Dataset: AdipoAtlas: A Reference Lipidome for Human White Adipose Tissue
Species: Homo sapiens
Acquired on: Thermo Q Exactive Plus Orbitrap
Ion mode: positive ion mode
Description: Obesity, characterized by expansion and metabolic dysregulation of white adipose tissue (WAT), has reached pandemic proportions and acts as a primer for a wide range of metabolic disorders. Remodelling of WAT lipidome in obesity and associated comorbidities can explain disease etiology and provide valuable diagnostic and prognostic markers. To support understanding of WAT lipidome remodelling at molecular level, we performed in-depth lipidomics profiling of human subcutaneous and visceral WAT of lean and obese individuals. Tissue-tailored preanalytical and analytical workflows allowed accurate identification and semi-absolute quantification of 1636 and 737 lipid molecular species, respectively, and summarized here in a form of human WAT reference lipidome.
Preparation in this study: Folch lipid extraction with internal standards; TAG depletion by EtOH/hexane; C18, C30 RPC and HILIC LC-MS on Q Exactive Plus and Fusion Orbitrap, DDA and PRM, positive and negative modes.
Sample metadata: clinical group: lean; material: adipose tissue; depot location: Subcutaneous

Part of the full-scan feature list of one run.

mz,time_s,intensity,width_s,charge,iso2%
141.000,290,3.0e6,38,-,-
447.307,290,7.1e5,12,-,-
463.342,290,5.5e5,11,-,-
536.372,290,5.4e5,8,1,-
786.520,291,2.7e6,11,1,11
830.546,291,1.8e6,12,1,12
514.359,291,1.0e6,9,2,-
104.107,291,9.8e5,14,-,-
383.070,291,6.4e5,8,1,34
441.329,291,7.1e5,9,2,-
402.277,292,1.2e6,11,2,-
742.494,292,2.8e6,10,1,11
419.316,292,7.6e5,12,-,-
470.332,293,2.5e6,11,1,-
698.468,293,2.4e6,11,1,10
654.442,293,1.8e6,10,-,-
492.345,293,1.8e6,9,2,-
214.085,293,6.7e5,12,-,-
448.821,294,1.6e6,10,-,-
470.834,295,1.3e6,11,-,-
448.319,295,3.4e6,10,1,-
426.306,295,3.3e6,12,-,-
610.416,295,1.2e6,11,1,7
114.092,295,9.8e5,7,-,-
566.390,295,7.8e5,10,1,63
655.445,295,6.9e5,9,-,-
300.298,295,6.5e5,10,-,-
834.578,297,8.8e5,10,1,-
404.293,297,1.8e6,11,1,-
790.552,297,1.6e6,11,-,-
426.808,297,1.5e6,11,2,-
546.374,297,7.4e5,13,2,-
452.229,297,5.6e5,14,1,-
524.863,298,7.0e5,12,-,-
300.281,298,6.8e5,11,-,-
384.242,298,5.0e5,15,-,-
104.107,299,1.4e6,5,-,-
584.400,299,8.7e5,11,1,-
480.837,299,7.7e5,13,-,-
214.084,299,7.6e5,10,-,-
628.426,299,5.0e5,10,-,-
791.555,300,6.6e5,11,-,-
146.980,300,4.0e6,46,-,-
524.361,300,1.1e6,12,1,-
404.795,300,7.5e5,10,-,-
746.525,301,2.7e6,11,1,-
480.335,301,1.6e6,13,-,-
703.503,301,1.1e6,11,-,-
458.823,301,6.8e5,14,2,-
100.076,301,5.5e6,15,-,-
502.348,301,1.4e6,14,2,-
332.331,302,5.2e6,12,1,4
544.340,302,4.1e6,13,1,6
540.374,302,1.1e6,12,1,7
600.468,302,4.9e5,15,1,-
658.473,303,3.2e6,11,1,-
702.499,303,2.9e6,11,-,-
452.322,303,2.2e6,10,1,-
496.348,304,1.0e6,11,-,-
458.322,304,1.5e6,13,-,-
614.447,305,3.6e6,10,1,7
408.295,305,1.6e6,11,1,-
424.342,305,7.3e5,12,-,-
436.309,306,1.0e6,13,2,-
364.269,306,5.7e5,10,-,-
570.421,307,4.2e6,10,1,5
512.416,307,6.9e5,17,1,-
556.442,307,6.2e5,15,1,-
414.295,307,5.0e5,12,-,-
316.285,307,4.9e5,11,1,-
766.530,307,4.9e5,12,1,-
372.274,309,1.1e6,8,1,-
214.084,309,8.1e5,10,-,-
146.980,309,4.0e6,16,-,-
526.395,310,5.6e6,10,1,5
104.107,310,3.7e6,20,-,-
329.159,310,6.3e5,10,1,-
426.218,310,5.0e5,9,-,-
468.389,310,7.1e5,20,1,-
404.236,310,6.8e5,9,-,-
425.214,311,2.2e6,10,-,-
403.232,312,3.4e6,9,-,-
542.322,312,7.6e5,13,1,-
521.343,313,2.3e6,15,1,-
424.363,313,7.7e5,23,-,-
482.324,314,1.5e6,15,1,6
298.347,314,1.3e6,15,-,-
226.951,314,1.1e6,141,-,-
380.337,314,6.6e5,25,1,-
378.293,314,5.5e5,10,1,-
336.311,314,5.4e5,21,-,-
377.289,316,2.5e6,10,-,-
380.240,316,4.8e5,9,-,-
333.263,316,4.7e6,10,1,2
358.258,316,6.4e5,10,-,-
634.452,316,6.2e5,13,-,-
355.245,317,1.2e6,10,1,-
214.084,317,7.9e5,9,-,-
327.193,318,6.5e5,10,1,-
306.264,319,2.8e6,9,1,-
590.426,319,6.0e5,12,-,-
146.980,320,3.8e6,17,-,-
104.107,321,1.4e6,7,-,-
546.400,321,7.0e5,11,-,-
275.258,321,5.2e5,24,-,-
228.232,321,6.0e5,13,1,-
272.258,322,9.4e5,9,1,-
324.253,322,7.6e5,10,1,-
502.374,323,7.2e5,13,-,-
458.347,324,8.1e5,13,1,-
271.206,324,1.8e6,10,-,-
370.295,326,1.5e6,13,1,-
214.084,326,8.3e5,23,-,-
261.242,326,1.8e6,10,-,-
414.321,326,1.1e6,12,1,-
278.269,327,7.6e5,10,1,-
214.085,327,7.2e5,6,-,-
598.061,327,5.5e5,19,-,-
326.269,328,1.0e6,12,-,-
214.094,329,5.2e5,9,-,-
583.386,329,7.5e5,20,-,-
372.274,330,1.7e6,10,1,-
172.097,330,9.0e5,10,-,-
597.727,330,6.3e5,19,-,-
394.256,331,5.8e5,10,1,-
583.052,331,8.2e5,19,-,-
278.248,332,5.2e5,10,1,-
755.494,334,1.2e6,21,-,-
777.507,334,1.0e6,19,-,-
568.376,334,9.7e5,23,3,-
799.521,334,5.3e5,20,2,-
539.025,334,1.2e6,20,3,-
554.035,334,1.0e6,20,3,-
733.983,336,1.2e6,21,-,-
755.996,336,1.1e6,20,2,-
553.701,336,1.1e6,24,1,-
778.009,336,7.4e5,24,1,-
351.270,336,5.4e5,10,-,-
539.694,336,5.4e5,18,-,-
524.350,337,8.4e5,19,3,-
350.266,337,2.5e6,10,-,-
310.274,338,2.3e6,10,1,-
711.468,341,1.6e6,20,1,4
733.481,341,1.5e6,22,1,5
284.331,341,9.5e5,13,-,-
356.388,341,6.2e5,11,-,-
509.675,341,6.0e5,13,-,-
689.455,341,1.7e6,21,2,-
220.934,341,8.9e5,78,-,-
711.970,343,1.3e6,20,-,-
690.458,343,5.3e5,22,-,-
667.442,343,1.6e6,22,2,-
226.951,343,1.3e6,34,-,-
645.931,343,1.2e6,20,-,-
623.918,343,8.4e5,21,2,-
554.390,343,7.9e5,8,-,-
645.429,345,1.5e6,21,-,-
228.232,346,1.7e6,10,1,-
623.416,346,1.3e6,20,-,-
601.403,346,1.1e6,20,2,-
314.269,346,5.0e5,10,-,-
311.294,347,7.5e5,10,1,-
510.364,348,1.1e6,10,1,-
214.084,348,9.0e5,21,-,-
304.300,351,2.2e6,12,-,-
104.107,351,1.1e6,7,-,-
546.355,352,8.8e5,13,1,-
579.390,352,8.7e5,22,-,-
557.377,352,7.4e5,21,2,-
518.322,352,6.4e5,14,-,-
103.956,352,1.2e6,61,-,-
466.337,353,1.5e6,10,1,5
226.951,354,1.2e6,9,-,-
579.892,354,5.2e5,21,-,-
535.364,355,5.3e5,20,2,-
167.013,358,8.9e5,262,-,-
482.405,358,7.6e5,26,-,-
694.404,358,7.2e5,9,1,11
526.431,358,6.0e5,26,1,-
314.305,359,9.3e5,11,1,-
422.311,360,2.1e6,9,1,-
336.287,360,8.0e5,11,-,-
650.378,361,8.5e5,10,1,-
214.095,362,7.9e5,33,1,-
329.245,363,7.6e5,9,-,-
289.252,363,1.2e6,10,1,-
400.342,364,3.8e6,12,1,4
102.092,364,3.0e6,104,-,-
606.352,364,1.0e6,10,1,-
226.951,364,1.4e6,42,-,-
141.000,365,3.2e6,93,-,-
103.956,365,1.3e6,17,-,-
228.232,365,1.1e6,10,1,-
214.084,365,8.3e5,11,-,-
146.980,365,4.0e6,37,-,-
114.092,367,1.0e6,75,-,-
600.468,367,5.2e5,8,1,-
378.285,367,2.5e6,9,1,-
562.326,367,1.2e6,9,1,10
402.358,367,1.1e6,10,-,-
438.379,367,9.7e5,27,-,-
350.326,369,1.1e6,45,-,-
394.353,369,9.1e5,29,-,-
551.381,369,7.2e5,13,-,-
333.300,369,5.6e5,27,-,-
254.248,370,1.0e6,11,1,-
556.442,370,7.2e5,9,1,-
518.300,370,7.2e5,9,-,-
214.084,372,9.8e5,7,-,-
308.258,372,7.1e5,9,1,-
275.258,372,6.3e5,17,-,-
146.980,372,4.1e6,6,-,-
273.221,372,8.0e5,14,1,-
512.416,373,1.0e6,10,-,-
523.359,373,7.1e5,12,-,-
306.300,374,1.2e6,54,-,-
317.232,375,6.4e5,9,1,-
468.389,375,1.7e6,9,-,-
334.259,376,1.9e6,9,1,-
289.274,376,1.5e6,54,-,-
570.385,376,7.1e5,11,-,-
184.073,376,6.3e5,20,-,-
518.322,378,4.9e6,13,1,4
548.372,378,1.0e6,9,2,-
534.296,378,6.1e5,11,-,-
214.084,379,7.4e5,11,-,-
526.359,380,1.6e6,10,2,-
146.980,380,3.9e6,7,-,-
330.300,380,3.4e6,10,1,2
424.363,380,2.6e6,10,1,4
352.282,380,2.5e6,10,1,-
586.309,380,8.9e5,15,-,-
305.247,380,6.2e5,29,1,-
426.357,383,4.9e6,11,1,-
380.337,383,3.4e6,9,1,2
504.345,383,2.1e6,11,2,-
423.246,383,1.3e6,9,1,-
363.310,383,9.9e5,9,1,-
528.374,383,5.2e5,7,2,-
366.261,383,5.0e5,8,1,-
482.332,384,2.6e6,10,2,-
506.361,384,8.8e5,9,-,-
103.956,385,1.2e6,14,-,-
214.095,385,6.6e5,9,-,-
336.311,386,4.6e6,9,1,-
319.284,386,2.6e6,9,1,-
460.319,386,2.3e6,10,2,-
336.326,386,1.5e6,11,1,-
149.023,386,1.4e6,21,-,-
379.238,386,1.0e6,9,1,-
376.318,386,7.8e5,11,1,-
902.604,386,5.6e5,8,1,-
214.084,387,8.3e5,6,-,-
276.261,388,9.7e5,9,-,-
438.808,388,8.2e5,10,-,-
484.850,388,6.0e5,10,-,-
292.284,390,2.9e6,9,1,-
438.306,390,1.6e6,10,-,-
275.258,390,5.7e6,9,-,-
484.348,390,1.1e6,9,1,-
858.578,390,7.5e5,10,-,-
297.240,390,4.8e5,8,1,-
462.335,391,1.4e6,10,2,-
439.303,391,6.9e5,9,1,-
814.552,392,1.1e6,10,1,13
770.525,392,1.0e6,10,1,-
416.293,392,5.8e5,11,1,-
271.206,392,5.0e5,18,-,-
440.322,393,1.7e6,9,2,-
367.245,394,9.4e5,11,1,-
726.499,394,8.6e5,10,-,-
358.295,394,8.4e5,9,1,-
327.253,394,5.1e5,10,1,-
551.381,395,5.5e6,12,1,5
528.393,395,2.6e6,13,-,-
214.095,395,8.1e5,19,-,-
567.355,395,6.7e5,10,1,-
102.092,395,2.7e6,10,-,-
619.368,395,9.6e5,12,1,-
418.308,395,8.4e5,10,-,-
544.337,396,1.7e6,13,1,-
531.274,396,1.5e6,9,-,-
548.301,396,1.1e6,12,1,-
114.092,397,1.1e6,21,-,-
214.084,397,8.8e5,13,-,-
818.583,398,6.3e5,10,1,-
146.980,399,4.0e6,15,-,-
682.473,399,7.2e5,9,-,-
775.560,399,5.0e5,9,1,-
349.237,401,2.9e6,9,-,-
287.237,401,2.2e6,10,-,-
774.557,401,1.0e6,10,-,-
487.352,401,6.1e5,12,1,-
352.321,401,1.9e6,12,-,-
371.219,401,9.9e5,10,1,-
366.264,402,1.6e6,9,1,-
214.084,402,8.6e5,10,-,-
288.240,402,4.9e5,9,1,-
374.303,403,8.1e5,12,1,-
731.534,403,6.5e5,9,1,-
364.282,403,1.8e6,9,1,-
350.241,403,7.1e5,10,-,-
324.290,404,1.4e6,9,-,-
146.980,404,4.2e6,8,-,-
730.531,404,1.4e6,9,-,-
149.023,405,1.3e6,19,-,-
214.095,405,7.4e5,10,-,-
302.245,405,5.6e5,10,-,-
226.951,406,1.2e6,6,-,-
686.504,407,1.5e6,10,1,9
568.405,407,4.9e5,9,-,-
226.951,408,1.3e6,2,-,-
351.250,408,8.9e5,10,-,-
642.478,411,1.6e6,10,1,7
214.084,413,8.2e5,10,-,-
598.452,414,1.8e6,9,1,9
480.353,414,8.7e5,9,1,-
114.092,415,1.1e6,21,-,-
425.287,416,4.9e5,8,-,-
403.305,416,1.1e6,8,1,-
141.000,417,3.4e6,94,-,-
214.084,417,8.2e5,5,-,-
555.430,417,7.6e5,10,1,-
436.327,417,6.6e5,9,1,-
171.138,418,2.4e6,9,-,-
214.095,418,8.5e5,26,-,-
554.426,419,2.2e6,9,-,-
104.107,419,2.2e6,17,-,-
214.084,421,8.0e5,2,-,-
305.247,421,5.1e5,12,-,-
214.084,422,7.1e5,6,-,-
285.221,423,5.6e5,10,-,-
480.345,424,3.1e6,18,1,-
510.400,424,3.1e6,9,1,-
401.266,424,1.1e6,9,1,-
328.321,424,8.0e5,11,1,-
350.303,425,7.5e5,11,-,-
380.277,426,6.1e5,10,1,-
466.374,426,4.3e6,9,1,4
340.285,428,5.3e5,11,1,-
214.084,429,1.0e6,8,-,-
563.045,429,5.0e5,21,3,-
422.347,430,5.4e6,9,1,-
405.321,430,8.6e5,9,1,-
548.369,430,6.5e5,20,1,-
440.410,432,1.8e6,9,1,4
376.306,432,4.9e5,8,1,-
149.023,433,1.4e6,37,-,-
548.704,433,4.9e5,16,-,-
401.341,434,5.8e5,8,1,-
378.321,435,5.3e6,9,1,3
361.295,435,1.6e6,9,1,-
747.497,435,7.5e5,19,-,-
769.510,435,6.3e5,16,2,-
383.277,435,6.2e5,9,1,-
533.694,435,4.9e5,15,-,-
255.232,435,1.6e6,15,-,-
747.999,437,5.1e5,22,2,-
214.084,438,8.6e5,9,-,-
482.360,439,8.4e5,20,1,-
146.980,439,4.3e6,33,-,-
339.250,439,2.8e6,9,1,-
317.269,439,2.6e6,9,1,-
377.266,439,2.0e6,9,-,-
334.295,439,1.6e6,9,-,-
725.484,439,8.6e5,17,-,-
105.954,439,6.1e5,400,-,-
485.360,439,5.6e5,10,1,-
427.357,439,5.4e5,10,1,-
159.011,440,7.3e5,187,-,-
270.279,441,1.2e6,9,1,-
214.095,441,7.2e5,15,-,-
214.084,442,9.2e5,13,-,-
725.985,442,5.7e5,18,1,-
400.306,443,7.4e5,9,1,-
681.959,443,5.9e5,15,1,-
506.361,443,5.3e5,17,1,-
703.471,443,7.5e5,20,2,-
466.425,444,5.0e5,10,-,-
695.391,445,2.8e6,10,1,9
681.458,445,7.0e5,22,-,-
679.417,446,3.7e6,10,1,11
674.462,446,2.9e6,9,1,10
103.956,448,1.3e6,69,-,-
220.934,449,9.6e5,134,-,-
659.445,450,7.1e5,21,2,-
637.432,450,6.3e5,19,1,-
716.479,450,5.2e5,21,1,-
114.092,450,1.1e6,36,-,-
615.419,450,4.8e5,20,-,-
214.095,453,7.7e5,14,1,-
289.274,453,7.1e5,10,1,-
300.290,453,2.3e6,10,1,-
322.271,453,9.0e5,10,1,-
508.376,453,5.3e5,18,1,-
306.300,453,5.0e5,11,1,-
275.237,454,5.1e5,11,-,-
226.951,455,1.7e6,88,1,-
538.395,455,5.1e5,8,-,-
214.084,456,9.1e5,8,-,-
